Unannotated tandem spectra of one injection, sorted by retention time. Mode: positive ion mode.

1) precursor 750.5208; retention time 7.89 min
strong (>30%): 733.6167
medium (5-30%): 635.2078 679.0347 732.7689
weak (<5%): 177.0743 187.1962 221.0824 231.0752 265.2397 309.2361 353.2678 361.2794 549.4842 605.3879 633.7828 664.3193 689.4749 715.5992

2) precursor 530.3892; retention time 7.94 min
strong (>30%): 513.3740
medium (5-30%): 415.1978 458.7615
weak (<5%): 370.9647 444.0274 457.0298 478.1552 487.9935 519.0450 521.6439

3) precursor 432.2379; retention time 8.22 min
strong (>30%): 387.3193 415.3282
medium (5-30%): 267.1633 341.2171
weak (<5%): 216.1860 217.1502 218.1448 281.1922 321.0143 369.3117 376.3842 386.0943 397.4634 414.3539

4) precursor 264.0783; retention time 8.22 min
strong (>30%): 189.0462 222.9762 264.0782
medium (5-30%): 121.9018 138.9930 142.8917 154.0768 207.0564 223.8212 232.0900 242.2112

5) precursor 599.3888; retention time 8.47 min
strong (>30%): 216.0776 298.2028 302.2006 385.3126 416.2642 467.4214
medium (5-30%): 159.0479 184.1208 538.4758 581.4695 590.9026
weak (<5%): 202.1657 242.1942 424.3928 531.8008 551.7651 582.6292 591.5281

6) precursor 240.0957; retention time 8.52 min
strong (>30%): 222.1469
medium (5-30%): 138.9224 180.8947 209.1884 221.0685 223.1307
weak (<5%): 136.1718 138.0275 198.0659 199.0058 210.1742 212.2615 217.0614 224.0325

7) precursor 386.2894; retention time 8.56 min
strong (>30%): 183.0566 327.2696 331.2553 368.2968 377.9041
medium (5-30%): 84.9842 109.0989 123.0854 165.1214 189.0878 207.1070 249.1277 323.2266 324.3538 326.1881 328.2628 351.1978 369.2890

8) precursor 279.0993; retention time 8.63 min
strong (>30%): 95.0850 109.1004 114.8615 129.0545 133.0454 137.1323 149.0229 150.1728 167.0336 190.8205 219.2659 236.9607 261.1847 261.2204
medium (5-30%): 103.9514

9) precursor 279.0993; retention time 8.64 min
strong (>30%): 205.0728 261.2323
medium (5-30%): 112.9963 123.0732 149.0635 155.0607 191.1928 219.2630 243.2588
weak (<5%): 127.1076 167.1272 169.1935 207.1298 209.0865 223.1045 237.1211 240.1042 256.0804

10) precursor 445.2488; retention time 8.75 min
strong (>30%): 427.4133 429.2125 436.9659
medium (5-30%): 271.2182 399.3861 403.3084 422.2603 428.4916
weak (<5%): 221.2598 289.2853 303.1998 341.1864 375.9470 382.3526 382.9647 385.3292 389.2043 404.3192

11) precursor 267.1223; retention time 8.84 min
strong (>30%): 118.9740 249.1479
medium (5-30%): 95.0592 113.0528 131.0972 137.1132 221.2296 226.0938 231.2652 244.0582
weak (<5%): 121.0276 155.1205 191.1437 195.2141 209.0042 225.1405 239.2986 245.0733

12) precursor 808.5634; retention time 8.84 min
strong (>30%): 133.0858 184.0729
medium (5-30%): 117.0910 131.0701 177.1118 197.1902 199.1695
weak (<5%): 91.9867 175.0963 186.0093 232.0012 244.8683 351.8197 443.9293 512.8617

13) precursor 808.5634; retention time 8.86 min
strong (>30%): 791.5856
medium (5-30%): 265.1852 657.1597 679.4340 701.2590
weak (<5%): 245.1993 309.2098 311.2701 353.3422 397.3433 591.6118 592.5888 593.5350 623.7670 680.4630 773.6396 777.2951 792.2932

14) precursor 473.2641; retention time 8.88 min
strong (>30%): 372.2201
medium (5-30%): 105.0695 133.0874 165.2149 203.1128 218.8135 261.8308 325.2178 331.1849 332.1904 371.2165 373.2232 425.3102

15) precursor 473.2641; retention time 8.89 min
strong (>30%): 372.2704 432.7496 464.1353
medium (5-30%): 265.2500 283.3301 303.2348 318.6689 331.2568 332.2723 333.9034 343.3574 371.3635 373.2747 398.1242 425.4820 436.9420 454.4153 455.4238

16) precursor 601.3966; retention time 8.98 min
strong (>30%): 298.1668 299.2151 300.2555 385.3624 386.3261 387.3389 418.3001 469.4571 479.4305 583.5155 584.4796 592.7543
medium (5-30%): 216.1390 417.2152 488.1224 508.8819 535.7013 566.8089

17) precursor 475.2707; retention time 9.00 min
strong (>30%): 415.4116 457.4029 466.5109
medium (5-30%): 285.1926 363.2899 376.1419 383.7986 388.2669 396.0250 409.1009 414.0489 429.3562 430.9307 433.1121 439.3634 443.5018 451.1078 458.2767

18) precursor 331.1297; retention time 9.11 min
strong (>30%): 174.9846 231.1389 275.0959
medium (5-30%): 139.0619 253.1457 255.0865 313.2898
weak (<5%): 83.0358 180.9664 199.1255 227.1813 263.3063 273.2496 283.1725 295.3056 301.1754 303.3723 316.2606

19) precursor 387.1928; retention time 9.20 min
strong (>30%): 332.1334
medium (5-30%): 175.0152 176.0187 231.0781 232.0811 276.0710 331.1300
weak (<5%): 105.0695 275.0675

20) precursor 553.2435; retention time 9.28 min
strong (>30%): 481.2034 481.9361 495.3755
medium (5-30%): 412.1989 437.5192 472.8159 506.3855 509.6233 514.1228 544.4399
weak (<5%): 325.3721 367.7032 396.6803 430.9318 477.6976 494.4701 499.3382 535.4183

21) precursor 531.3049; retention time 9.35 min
strong (>30%): 459.2376 459.8884 487.7824 491.9877
medium (5-30%): 379.1260 387.4016 450.8226 469.1365 480.6696 484.9862 513.3296 519.1547 522.3519 523.0246
weak (<5%): 362.7860 397.3929 444.6843 460.5157

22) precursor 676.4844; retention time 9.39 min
strong (>30%): 133.0857 184.0730
medium (5-30%): 103.0380 117.0907 131.0701 177.1119 199.1692
weak (<5%): 102.0671 173.8642 221.1385 328.0266 358.8856 366.3427 392.9849 439.0096 461.7029 505.4665 624.0912

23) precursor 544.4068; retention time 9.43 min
strong (>30%): 527.4452
medium (5-30%): 415.4013 451.2564 483.0071 526.4739
weak (<5%): 184.0265 197.1742 245.2363 327.1026 371.1526 403.3214 414.7708 437.0534 451.9340 504.7986 536.0246

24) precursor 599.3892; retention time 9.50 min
strong (>30%): 184.1365 216.0940 298.2250 499.4342
medium (5-30%): 302.2450 385.3390 459.3951 467.4334 537.1193 591.0436
weak (<5%): 159.0956 166.2048 202.1810 242.2393 416.3694 537.9963 547.1039

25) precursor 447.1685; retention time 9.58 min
strong (>30%): 391.1136
medium (5-30%): 141.0904 289.1409 356.0637 390.3679 402.7400 429.3475 431.2351 436.4130
weak (<5%): 307.2798 334.0527 385.3869 388.2373 389.3596 400.0898 412.3697 430.3806 438.9476

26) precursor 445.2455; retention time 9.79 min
strong (>30%): 271.2194 427.3732 429.1705 436.9074
medium (5-30%): 134.9528 285.6838 385.2653 387.2005 389.2170 399.3848 401.2125 403.3496 413.3482 422.4028 428.3474
weak (<5%): 221.1920 421.6900 439.2000

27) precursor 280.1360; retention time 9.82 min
strong (>30%): 128.0873 206.1557 236.1404 262.3277
medium (5-30%): 137.1723 147.1780 149.0321 150.1755 159.1851 165.0610 174.0917 184.1963 192.2128 192.8694 205.0855 221.1103 239.1953 240.1012

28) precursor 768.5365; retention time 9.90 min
strong (>30%): 385.3903 467.4130 585.4880
medium (5-30%): 202.1462 302.1822 468.4986 485.5909 586.5483 627.6778 707.6611 750.5953 751.5872
weak (<5%): 184.0963 386.3867 402.4230 670.3840 680.1977 725.5861

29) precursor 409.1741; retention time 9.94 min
strong (>30%): 391.2087 392.3125
medium (5-30%): 149.1212 197.1591 198.2072 235.1855 241.3060 245.8181 273.2729 349.3027 351.2822 356.2808 363.3263 367.2196 377.2934 383.0485 400.4400
weak (<5%): 239.2477

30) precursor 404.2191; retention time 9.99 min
strong (>30%): 311.7762
medium (5-30%): 318.7150 386.3596 387.2166 395.7923
weak (<5%): 121.0209 266.1353 295.9276 300.7029 303.2949 304.7610 317.9236 344.3460 351.3110 358.9807 363.0890 369.3850 384.0122

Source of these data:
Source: Papio anubis
Instrument: LTQ Orbitrap Velos (Thermo Scientific)
Material: fetal cardiac tissue
Study: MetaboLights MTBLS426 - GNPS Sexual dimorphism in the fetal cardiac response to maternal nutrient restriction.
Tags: Papio anubis
